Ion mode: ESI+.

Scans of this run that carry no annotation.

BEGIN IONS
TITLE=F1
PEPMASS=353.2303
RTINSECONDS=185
353.2287 999
351.2105 270
335.2234 129
351.1766 104
267.0894 46
351.1302 46
85.0647 44
337.2028 37
269.0814 29
107.0504 27
251.1322 27
226.9835 26
133.0995 25
231.1006 25
301.3373 24
111.0818 23
181.0804 23
311.0987 23
123.0452 22
128.0701 22
223.0972 22
254.1472 22
322.1674 22
201.1143 21
319.1980 21
336.2343 21
175.1173 20
220.9026 20
END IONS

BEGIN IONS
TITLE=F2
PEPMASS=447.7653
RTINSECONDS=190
188.1052 999
133.0853 973
254.1440 620
89.0612 602
177.1129 550
439.2551 550
166.0880 511
144.0772 484
221.1385 397
210.1138 340
251.0802 310
439.7567 279
440.2581 266
276.1588 240
388.1333 236
436.7834 227
232.1342 223
365.1562 196
305.1687 183
205.0325 161
249.1084 161
331.1795 161
377.1463 161
431.2399 148
102.0648 144
155.1011 144
175.1009 140
223.1365 140
END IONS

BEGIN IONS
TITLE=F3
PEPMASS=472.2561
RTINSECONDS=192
472.2579 999
469.2501 109
469.7490 103
461.2677 88
188.1012 82
89.0580 76
210.1172 49
133.0846 44
166.0920 41
461.7626 36
470.2522 30
232.1306 29
470.7461 21
249.1177 21
221.1378 20
177.1105 17
161.0082 17
199.0956 17
160.0615 17
458.2487 15
211.1146 15
181.0397 14
207.0534 13
299.1779 13
93.0709 13
439.2751 13
470.3715 13
348.1672 12
END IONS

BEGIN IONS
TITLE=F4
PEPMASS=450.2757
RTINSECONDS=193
133.0853 999
89.0588 689
177.1129 555
155.0985 344
221.1380 253
199.1263 233
124.0812 181
146.0929 177
80.0535 106
243.1559 96
102.0668 88
134.0892 75
448.2242 74
178.1174 61
87.0440 56
131.0714 48
90.0608 43
164.1002 40
111.0747 35
175.0987 35
168.1065 34
219.1186 34
265.1698 32
239.1503 28
166.0889 27
295.1484 27
249.1510 27
411.1456 24
END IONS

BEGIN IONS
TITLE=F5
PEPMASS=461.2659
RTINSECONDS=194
133.0855 999
89.0579 625
188.1034 537
221.1387 310
210.1151 306
177.1148 298
144.0760 272
166.0891 251
254.1434 221
175.0960 176
155.0995 153
461.2597 149
199.1227 133
349.1780 133
90.0614 131
232.1260 131
445.2044 129
124.0787 112
137.0945 112
103.0397 104
397.2449 104
243.1452 96
251.1320 94
134.0727 88
195.0946 88
178.1161 84
310.1570 84
356.1341 82
END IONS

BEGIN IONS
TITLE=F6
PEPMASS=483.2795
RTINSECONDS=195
89.0593 999
133.0853 981
177.1128 606
166.0903 574
188.1028 532
210.1172 297
144.0757 261
232.1322 224
199.1263 195
221.1368 164
243.1523 136
254.1409 114
481.2374 105
283.1814 104
134.0891 101
131.0714 83
239.1484 77
87.0448 72
124.0794 72
481.2969 68
265.1658 67
155.0971 59
480.8089 49
175.0902 45
113.0585 44
122.0613 43
472.2955 39
137.0600 38
END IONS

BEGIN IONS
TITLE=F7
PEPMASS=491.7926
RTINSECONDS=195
133.0840 999
89.0588 901
177.1115 821
483.2798 720
166.0880 647
483.7831 558
232.1282 550
254.1428 542
188.1030 533
210.1160 436
484.7798 364
480.7968 305
144.0754 271
489.3212 233
484.2909 220
472.2899 207
221.1367 199
134.0931 190
249.1521 190
289.1082 190
117.0942 182
251.0793 178
482.3258 173
369.1605 169
458.7876 169
193.0533 165
463.2494 165
481.2942 157
END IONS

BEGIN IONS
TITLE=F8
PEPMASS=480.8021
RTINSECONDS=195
133.0852 999
89.0580 627
177.1112 416
210.1156 397
166.0903 322
221.1378 270
188.1030 238
144.0769 165
155.0997 148
479.2634 132
479.2412 97
472.2953 94
199.1263 84
131.0676 79
478.2625 75
137.0619 72
80.0608 68
265.1617 67
159.1018 65
134.0921 61
90.0654 58
267.1568 58
353.2152 55
283.1816 54
111.0697 52
472.7950 52
222.0998 51
247.0936 51
END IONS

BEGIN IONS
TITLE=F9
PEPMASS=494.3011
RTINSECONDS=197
133.0854 999
177.1123 899
89.0593 897
155.0999 416
221.1391 376
199.1225 229
102.0676 223
243.1523 186
491.2531 152
124.0812 117
80.0550 108
492.2650 104
87.0422 96
178.1160 94
164.1020 91
175.0986 91
146.0933 83
188.1049 81
166.0945 73
144.0754 66
265.1708 66
483.2845 61
491.7782 60
168.1036 59
113.0594 58
276.1552 55
240.1535 51
232.1223 47
END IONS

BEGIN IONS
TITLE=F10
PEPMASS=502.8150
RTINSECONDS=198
89.0586 999
133.0834 693
177.1130 504
188.1016 371
221.1415 282
199.1233 193
144.0753 187
232.1286 186
494.2993 151
166.0904 148
155.1032 134
254.1439 96
80.0554 95
237.1424 91
87.0450 88
265.1656 83
201.0723 81
90.0632 77
230.1509 70
220.1157 69
283.1830 69
494.8065 69
163.0770 65
472.2729 65
481.2559 65
396.1186 62
124.0821 60
501.2674 60
END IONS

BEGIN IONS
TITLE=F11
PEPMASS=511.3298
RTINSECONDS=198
505.2962 999
133.0846 941
210.1171 725
509.2650 601
177.1087 566
232.1291 491
508.2430 477
508.7464 367
89.0584 362
509.7652 340
276.1638 336
175.0930 314
243.1565 300
166.0925 243
283.1774 243
491.2622 243
181.0503 234
303.1474 217
505.7959 212
449.1616 208
188.1081 203
218.0985 203
233.0665 195
155.1139 186
493.2414 181
265.1439 177
502.8094 172
409.2283 168
END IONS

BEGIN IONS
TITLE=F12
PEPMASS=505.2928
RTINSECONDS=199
133.0848 999
89.0596 826
166.0915 462
177.1112 402
221.1374 399
243.1509 339
181.0529 302
188.1036 289
144.0772 270
210.1119 251
254.1410 245
124.0808 226
223.0679 160
90.0632 151
102.0697 151
343.1180 151
305.1320 145
244.1552 141
265.1837 138
502.7690 126
199.1194 119
225.0762 119
348.1185 119
442.2985 119
134.0875 113
193.0658 113
195.0728 110
404.2273 110
END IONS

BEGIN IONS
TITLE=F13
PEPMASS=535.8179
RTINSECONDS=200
527.3051 999
133.0871 602
89.0606 551
188.1023 522
166.0877 427
527.8028 427
254.1425 405
177.1127 321
232.1292 317
528.3027 310
210.1166 255
207.0559 252
525.3419 248
249.1509 230
524.8264 219
276.1591 212
190.1271 201
233.0782 186
175.0924 182
234.0674 182
391.1888 160
86.0985 157
265.1640 157
221.1400 146
133.0610 139
528.0574 135
152.0590 131
END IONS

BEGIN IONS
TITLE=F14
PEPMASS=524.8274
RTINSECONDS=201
89.0586 999
133.0864 894
181.0484 814
177.1126 700
210.1146 605
232.1291 517
166.0884 488
199.1249 441
221.1422 406
188.1030 391
243.1505 239
523.2645 216
343.1068 177
309.1915 167
197.1075 148
522.3243 140
265.1687 138
523.2089 136
144.0752 128
254.1383 128
523.3094 124
182.0592 115
175.0967 111
274.1808 107
183.1012 103
522.2457 103
90.0610 99
355.1510 95
END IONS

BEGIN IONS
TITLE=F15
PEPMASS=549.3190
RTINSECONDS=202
89.0590 999
133.0846 821
188.1016 680
177.1108 577
210.1170 484
254.1431 354
166.0905 344
221.1385 270
124.0799 186
232.1284 149
199.1276 141
155.0995 140
189.1074 123
87.0419 118
144.0735 101
131.0738 95
137.0588 86
353.2137 84
265.1619 79
357.1104 79
309.1978 77
80.0538 73
276.1593 72
545.7850 67
546.1989 67
245.1408 65
252.1782 58
341.0630 58
END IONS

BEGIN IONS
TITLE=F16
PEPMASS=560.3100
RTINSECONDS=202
560.3094 999
549.3187 77
557.3023 60
89.0595 54
133.0847 53
557.7997 48
557.8254 46
177.1131 38
188.1009 37
549.8201 36
558.3327 35
558.3088 30
144.0757 28
166.0878 28
232.1298 20
210.1165 17
240.1123 16
276.1516 15
147.1029 11
553.3375 11
181.0507 11
351.2085 11
211.0632 10
306.1444 9
481.2620 9
514.2836 9
535.2853 9
235.0907 9
END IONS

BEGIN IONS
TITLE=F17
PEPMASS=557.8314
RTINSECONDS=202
549.3189 999
133.0844 910
549.8201 581
177.1127 539
89.0586 446
546.8376 439
210.1167 403
232.1280 307
221.1347 257
254.1449 250
538.3267 246
117.0929 243
550.3142 200
555.3328 200
144.0769 196
161.0619 182
87.0433 164
135.0970 160
318.2020 160
536.3627 160
527.3189 150
188.1013 139
419.1064 136
243.0635 128
427.7524 125
END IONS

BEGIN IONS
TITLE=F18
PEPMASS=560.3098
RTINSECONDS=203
560.3085 999
133.0855 84
557.3067 76
549.8253 73
549.3203 64
89.0580 62
558.3270 60
557.8066 52
144.0745 36
188.1020 33
276.1547 31
210.1163 27
232.1240 24
558.7912 24
166.0881 22
251.0771 20
240.1098 20
320.1682 19
254.1496 18
177.1079 18
535.2950 18
542.7670 17
550.3256 17
193.1231 16
229.1102 16
307.1656 16
265.1642 15
363.2594 15
END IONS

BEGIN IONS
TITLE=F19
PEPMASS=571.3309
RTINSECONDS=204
89.0581 999
133.0847 745
184.0739 548
177.1119 442
166.0915 389
144.0775 375
188.1031 323
199.1277 314
232.1330 269
221.1375 258
210.1191 237
276.1576 204
155.1003 158
568.2909 146
243.1622 129
254.1443 129
571.3349 129
80.0524 113
569.3391 109
265.1691 92
519.3098 90
175.0965 83
568.3298 83
249.1456 82
131.0739 79
186.0799 76
178.1163 73
274.1816 73
END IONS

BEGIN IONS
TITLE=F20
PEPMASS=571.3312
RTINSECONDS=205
89.0601 999
133.0849 995
166.0895 564
188.1008 487
177.1109 480
144.0790 356
184.0727 350
210.1162 349
232.1333 331
571.3313 310
254.1425 237
276.1595 209
221.1328 188
243.1699 126
265.1612 123
124.0814 116
569.3010 109
569.3372 109
309.1889 105
90.0627 98
199.1235 91
155.0953 87
283.1780 84
568.8007 82
181.0482 75
153.0918 71
80.0552 68
87.0430 67
END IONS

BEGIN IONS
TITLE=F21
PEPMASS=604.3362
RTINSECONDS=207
604.3358 999
601.8524 149
601.3260 102
602.3585 100
593.8474 68
593.3431 67
89.0579 53
133.0878 30
166.0904 29
144.0769 26
188.1012 25
232.1320 23
210.1151 19
177.1075 19
298.1692 16
265.1637 13
131.0681 12
254.1401 12
270.1137 11
365.1422 11
283.1627 10
568.3237 10
134.0897 10
394.1967 10
221.1383 9
357.1078 9
393.2156 9
END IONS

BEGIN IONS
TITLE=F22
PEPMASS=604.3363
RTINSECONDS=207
604.3355 999
601.8594 91
133.0863 86
89.0580 83
602.3598 68
593.3468 63
601.3304 60
593.8487 56
144.0738 39
276.1619 38
166.0905 33
177.1122 27
103.0349 25
298.1784 22
232.1268 21
210.1367 19
221.1386 19
243.1530 19
254.1447 14
408.8857 14
594.3384 12
357.1549 12
331.1642 12
87.0456 12
593.5290 11
239.1506 11
413.6952 10
162.9953 10
END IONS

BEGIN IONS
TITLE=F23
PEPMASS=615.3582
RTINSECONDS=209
133.0855 999
89.0603 729
232.1305 626
210.1137 614
177.1090 450
254.1437 450
612.8788 289
615.3586 282
221.1392 272
144.0768 265
613.3514 260
87.0457 231
166.0924 231
188.1011 229
612.3318 209
307.1668 207
283.1717 205
134.0903 188
397.2460 166
276.1517 159
184.0724 149
167.0717 135
117.0896 132
175.0912 123
239.1491 123
591.4160 123
298.1699 120
133.0514 111
END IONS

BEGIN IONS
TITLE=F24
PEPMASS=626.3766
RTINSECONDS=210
623.0305 999
133.0851 363
624.0339 291
177.1110 221
89.0591 181
221.1386 176
624.3712 136
623.8698 116
199.1263 100
155.0993 98
623.3348 85
615.3546 82
622.0264 64
87.0432 47
243.1559 41
615.8633 39
624.8752 34
117.0907 32
211.0973 30
270.9364 30
288.9313 29
476.9902 29
102.0638 28
265.1727 28
188.1033 27
616.3546 27
167.0719 26
246.9216 25
END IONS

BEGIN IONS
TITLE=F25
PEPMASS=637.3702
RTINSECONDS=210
133.0847 999
89.0587 754
177.1109 733
232.1292 525
637.3704 477
188.1039 433
144.0755 415
166.0921 366
210.1148 354
254.1467 280
633.8377 235
634.8882 232
626.8814 197
635.3887 158
221.1374 155
199.1279 146
320.1803 142
283.1740 136
634.3384 120
117.0888 112
309.1886 105
615.8704 105
219.1243 103
274.1797 103
191.0865 101
298.1621 101
87.0447 100
209.0771 100
END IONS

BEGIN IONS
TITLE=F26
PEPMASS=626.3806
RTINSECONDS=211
623.0314 999
133.0869 285
624.0322 251
89.0598 239
221.1387 217
177.1118 185
199.1242 124
243.1530 93
155.0995 80
622.0304 80
623.3277 78
265.1663 68
541.0101 57
624.3748 48
624.3334 42
124.0782 41
623.8597 41
87.0429 36
327.2058 31
309.1904 31
212.1309 30
540.0018 30
413.9802 30
559.0369 29
287.9435 27
453.2142 26
134.0892 26
615.3590 26
END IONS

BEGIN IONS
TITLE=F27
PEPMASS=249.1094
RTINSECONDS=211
249.1075 999
102.0923 94
230.1243 71
236.1212 71
211.1336 58
229.0838 49
232.1324 47
81.0699 45
149.1331 45
195.1365 43
87.0410 41
173.0544 41
189.1636 41
219.0751 41
159.1182 34
END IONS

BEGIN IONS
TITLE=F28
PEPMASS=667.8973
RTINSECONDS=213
667.8953 999
133.0859 399
89.0586 310
659.3772 266
177.1116 249
665.4183 220
665.9267 175
144.0733 137
485.3033 120
295.6928 116
188.1061 113
665.3414 111
298.6759 109
656.8964 105
221.1356 100
664.4496 89
659.8801 87
225.1128 83
297.1588 81
245.9930 79
657.4178 79
242.0675 76
350.1457 76
487.8637 76
516.7169 74
666.2352 74
241.0746 72
412.1440 72
END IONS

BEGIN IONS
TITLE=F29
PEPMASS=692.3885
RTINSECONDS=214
692.3881 999
689.9055 276
690.4107 223
689.3761 112
681.3965 84
133.0854 58
177.1106 53
681.8927 50
144.0786 46
89.0604 44
166.0886 41
232.1287 39
682.3961 39
188.0973 37
254.1387 26
335.1873 26
690.2562 23
408.2529 19
317.1490 18
584.2260 18
276.1564 17
349.1980 17
673.0613 17
178.1153 17
281.1810 16
364.6957 16
353.1081 16
177.0474 15
END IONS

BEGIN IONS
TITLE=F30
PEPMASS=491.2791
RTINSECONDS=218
133.0846 999
89.0592 811
177.1139 419
102.0676 400
166.0902 375
124.0804 345
155.0999 321
188.1023 247
146.0977 218
144.0755 168
221.1357 154
168.1064 152
87.0427 143
254.1460 139
80.0560 129
199.1257 119
210.1177 97
489.2459 94
107.0711 88
227.1214 88
190.0946 83
243.1564 81
488.2161 78
189.0439 76
233.7880 76
233.0692 73
111.0758 70
219.1120 66
END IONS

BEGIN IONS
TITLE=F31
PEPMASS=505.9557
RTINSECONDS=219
133.0851 999
89.0589 788
166.0906 762
144.0769 660
177.1124 646
188.1037 316
210.1137 277
232.1331 274
221.1433 216
254.1413 205
175.0948 186
236.1251 160
276.1532 146
481.2493 142
235.7960 139
265.1449 139
233.1298 137
178.1149 130
165.0855 128
155.0984 112
END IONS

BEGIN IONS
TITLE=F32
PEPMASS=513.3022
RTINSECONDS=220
89.0591 999
133.0855 778
177.1098 574
144.0755 341
146.0946 269
166.0896 239
511.6133 233
155.0995 221
511.2804 213
199.1257 185
124.0801 184
80.0550 181
221.1357 175
102.0666 170
188.1022 158
210.1182 126
87.0395 104
232.1317 97
481.2597 90
134.0914 89
230.1497 89
283.1748 86
254.1438 79
111.0735 77
131.0712 71
117.0865 67
253.1397 63
190.1276 60
END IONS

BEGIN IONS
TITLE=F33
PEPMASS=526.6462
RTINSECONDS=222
89.0590 999
177.1110 848
133.0845 790
188.1050 511
221.1374 473
166.0887 428
199.1239 388
144.0757 362
124.0807 343
102.0675 287
146.0935 251
481.2600 153
210.1197 138
87.0452 132
80.0545 130
222.1436 117
232.1314 102
523.2651 102
213.1411 98
520.6464 94
524.2587 92
204.0675 90
227.1276 90
437.2582 89
175.0995 87
265.1737 87
254.1526 81
257.8267 77
END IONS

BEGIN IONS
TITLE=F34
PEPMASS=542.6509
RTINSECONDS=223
133.0838 999
89.0596 856
177.1117 586
540.6297 471
124.0803 457
144.0774 423
188.1023 319
166.0903 301
540.9667 299
102.0692 283
87.0450 212
155.0994 204
199.1278 173
254.1451 165
243.1535 162
146.0939 148
210.1141 145
221.1363 103
131.0650 101
178.1149 94
334.1188 80
206.7739 79
168.1059 72
80.0541 68
190.1214 67
438.2373 67
90.0665 65
349.1824 64
END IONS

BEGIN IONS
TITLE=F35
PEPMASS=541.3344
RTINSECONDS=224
133.0851 999
89.0602 748
177.1090 433
221.1392 321
188.1035 308
178.1143 215
249.1168 199
210.1128 179
124.0855 172
538.3120 172
162.0663 169
309.1901 152
144.0791 149
155.1041 142
243.1288 132
241.8167 126
223.0963 122
87.0423 119
166.0954 119
193.1039 119
410.1562 119
209.0821 116
210.1409 116
219.1185 116
102.0648 112
209.1553 112
143.0728 109
302.1011 109
END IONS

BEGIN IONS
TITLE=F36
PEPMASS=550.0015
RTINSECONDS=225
133.0854 999
177.1119 709
89.0583 699
155.0997 358
199.1261 300
102.0674 238
124.0807 230
221.1381 157
80.0538 146
243.1506 127
166.0913 113
175.0972 111
168.1078 100
188.1040 95
87.0440 94
547.2716 83
265.1587 82
146.0926 65
181.0512 65
178.1157 63
144.0741 59
190.1146 53
254.1354 43
547.3168 41
117.0862 40
219.1240 40
131.0704 38
164.1047 34
END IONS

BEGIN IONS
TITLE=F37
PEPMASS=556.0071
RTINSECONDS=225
133.0856 999
89.0589 925
177.1135 837
210.1163 700
166.0916 651
188.1034 626
221.1368 605
144.0785 538
102.0686 355
232.1325 295
155.0964 292
87.0409 274
235.7958 246
124.0808 208
146.0932 204
276.1548 200
554.3044 197
298.1665 176
168.1051 172
181.0498 169
243.1566 169
254.1420 169
211.1733 165
293.1707 162
554.2474 148
353.1576 144
131.0699 137
257.8210 137
END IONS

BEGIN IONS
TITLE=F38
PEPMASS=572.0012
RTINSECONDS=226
133.0851 999
89.0586 784
177.1110 676
144.0757 466
188.1054 450
232.1321 445
569.9758 341
570.3249 319
243.1474 312
102.0690 267
166.0910 262
155.0974 244
117.0927 197
199.1243 192
80.0523 183
134.0871 176
207.0554 151
253.1734 151
221.1366 147
265.1702 145
210.1124 140
165.0817 138
168.1086 131
265.1417 131
90.0591 122
153.1276 106
397.2274 106
175.0999 102
END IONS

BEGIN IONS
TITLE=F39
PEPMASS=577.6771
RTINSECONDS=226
133.0834 999
89.0583 762
177.1125 592
221.1384 508
144.0776 472
166.0911 399
232.1254 257
188.1034 229
155.1037 218
210.1217 218
134.0893 176
90.0612 173
219.1099 162
234.1202 162
87.0441 159
575.3210 159
279.8231 156
351.2130 154
276.1555 137
221.1161 134
131.0691 126
298.1706 126
483.2664 120
147.1178 117
189.1046 117
335.1884 109
265.1694 106
211.1603 100
END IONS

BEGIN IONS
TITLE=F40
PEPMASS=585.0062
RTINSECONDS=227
89.0615 999
133.0853 814
199.1246 478
210.1167 359
177.1157 324
232.1315 310
168.1088 252
239.1319 223
579.3400 214
582.3724 209
178.1170 206
581.8218 188
166.0879 171
124.0823 159
257.8182 159
207.0562 156
199.0888 153
583.3312 153
188.1008 151
581.3413 142
161.1130 139
417.8953 139
582.2403 127
375.1973 122
135.0915 119
235.1258 119
276.1529 119
582.3276 119
END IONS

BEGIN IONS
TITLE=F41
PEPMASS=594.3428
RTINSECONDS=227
133.0858 999
89.0586 708
166.0886 358
188.1039 355
591.3177 353
221.1379 284
155.1012 279
177.1142 226
144.0789 219
168.1051 215
221.1207 212
146.0930 191
592.3110 184
184.0745 176
167.0688 174
153.0535 162
191.0686 160
102.0676 155
363.1839 155
80.0555 148
87.0455 141
164.1003 129
249.1070 129
219.1150 119
199.1258 117
309.8479 117
472.7798 117
325.1064 112
END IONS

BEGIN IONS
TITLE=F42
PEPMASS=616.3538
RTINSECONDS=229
245.9339 999
177.1127 855
540.0031 850
289.9416 817
475.9945 759
243.9397 744
413.9798 672
246.9184 643
331.9537 639
311.9438 629
329.9563 624
614.0063 624
614.3329 572
558.0177 533
393.9633 528
290.9285 509
455.9848 500
212.9129 466
477.9854 456
247.9275 452
248.9160 442
210.9168 413
415.9809 413
182.9685 384
102.0666 379
221.1348 375
266.9291 375
291.9390 375
END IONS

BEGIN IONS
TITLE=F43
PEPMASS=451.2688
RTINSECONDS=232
451.2694 999
449.2499 557
335.1824 190
393.2314 158
377.1886 123
225.1045 112
125.0948 107
448.2538 91
267.1717 85
336.1932 76
249.1454 75
333.1658 72
227.1298 69
137.0610 64
434.2494 63
259.1168 61
291.1505 61
309.1706 61
431.2158 60
435.2523 60
407.2029 55
241.0666 53
375.2231 53
448.2941 53
297.1174 50
145.1026 48
199.1405 48
431.2803 48
END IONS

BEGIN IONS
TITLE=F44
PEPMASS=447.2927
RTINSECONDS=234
447.2894 999
445.2262 411
445.2603 327
413.2434 212
307.1712 190
394.2672 165
89.0560 146
245.1339 146
133.0642 143
165.0891 143
251.1257 140
262.1107 121
247.1278 115
113.0601 109
152.1086 109
137.0592 106
193.1115 106
309.1689 106
156.1106 103
196.0930 103
297.0406 103
181.0826 100
283.1803 96
321.1581 96
127.1281 90
199.1327 90
245.0802 90
427.2060 90
END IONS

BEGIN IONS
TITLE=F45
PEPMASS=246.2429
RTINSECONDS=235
246.2444 999
227.1817 160
226.1798 85
183.1433 62
155.1078 56
105.0735 51
75.0279 48
147.0322 44
227.0443 41
179.0029 38
189.1128 38
217.1171 38
218.1078 38
102.0923 37
167.1452 37
187.1960 37
226.1291 37
234.0921 35
185.1048 34
217.0687 34
181.1572 31
199.1965 31
205.1212 31
220.9927 31
231.0709 31
125.0995 29
127.0777 29
203.0682 29
END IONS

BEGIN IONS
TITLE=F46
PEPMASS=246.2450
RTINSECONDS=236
246.2412 999
227.1799 146
229.2346 114
138.0649 101
233.1115 87
226.1236 84
204.0915 82
226.1836 82
175.0694 79
144.0639 74
135.0038 72
184.0961 69
234.1160 69
199.0788 67
143.0531 64
185.0786 62
200.9826 59
202.2085 59
228.1956 59
199.1631 57
95.0473 54
135.0403 49
131.0850 45
END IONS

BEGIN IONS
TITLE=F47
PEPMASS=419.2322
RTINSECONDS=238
419.2379 999
227.1249 577
401.2169 531
245.1364 455
213.1141 231
383.2140 217
417.2265 215
157.0832 157
123.0450 127
417.2621 111
97.1009 108
405.2493 99
417.1911 95
231.1243 90
214.0556 88
198.0594 85
284.1062 78
226.0996 76
323.1275 74
131.0472 69
336.0923 67
127.9384 65
404.2290 65
155.1057 62
373.1447 62
381.1332 62
107.0919 60
193.1105 60
END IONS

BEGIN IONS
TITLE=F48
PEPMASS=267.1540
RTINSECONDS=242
209.1139 999
192.0948 845
231.0907 819
91.0532 768
222.0900 768
145.0929 691
228.1255 666
107.0903 640
201.0804 640
221.0616 640
242.1384 640
163.1093 614
233.1229 589
251.2011 589
265.1276 563
165.1189 486
207.1009 486
263.0894 486
139.0750 461
139.1123 461
146.0166 461
236.0572 461
107.0751 435
111.0814 435
167.0776 410
END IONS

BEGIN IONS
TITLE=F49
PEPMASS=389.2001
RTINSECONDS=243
387.2365 999
387.1954 629
133.0868 422
275.1204 376
183.0956 370
188.0988 370
233.1150 363
226.1207 324
166.0888 285
371.2443 279
304.1945 240
153.0905 227
296.1310 227
260.1027 221
332.2173 221
163.1136 214
205.1113 214
267.2032 214
309.1109 214
373.2652 214
223.0915 208
227.1266 195
385.2010 195
83.0869 188
88.9195 188
139.1091 188
195.0726 188
368.1731 188
END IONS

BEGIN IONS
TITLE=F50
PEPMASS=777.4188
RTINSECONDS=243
777.4249 999
253.1816 261
137.0628 177
465.2545 139
508.2225 139
773.4695 136
443.1727 134
153.1309 125
397.2118 122
167.0673 116
323.1321 107
197.1171 105
451.2401 99
351.2061 96
775.4332 96
416.2240 93
386.0799 90
633.2751 90
191.1762 87
220.0996 87
315.1874 87
444.1959 87
687.1890 87
217.1623 84
218.0906 84
304.1385 84
433.2660 84
467.2594 84
END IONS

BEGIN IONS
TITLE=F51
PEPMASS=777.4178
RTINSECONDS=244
777.4218 999
379.2127 427
253.1783 385
775.3595 170
397.2154 166
775.3950 163
293.1115 139
331.1007 128
518.2182 128
345.1617 125
119.0876 121
175.0999 118
449.1933 118
701.5996 118
757.3895 114
773.4518 114
236.1686 111
288.1237 111
293.0225 111
393.1591 108
451.2237 108
184.0783 104
415.2476 104
516.1485 101
277.0470 97
294.1755 97
361.1371 97
696.2904 97
END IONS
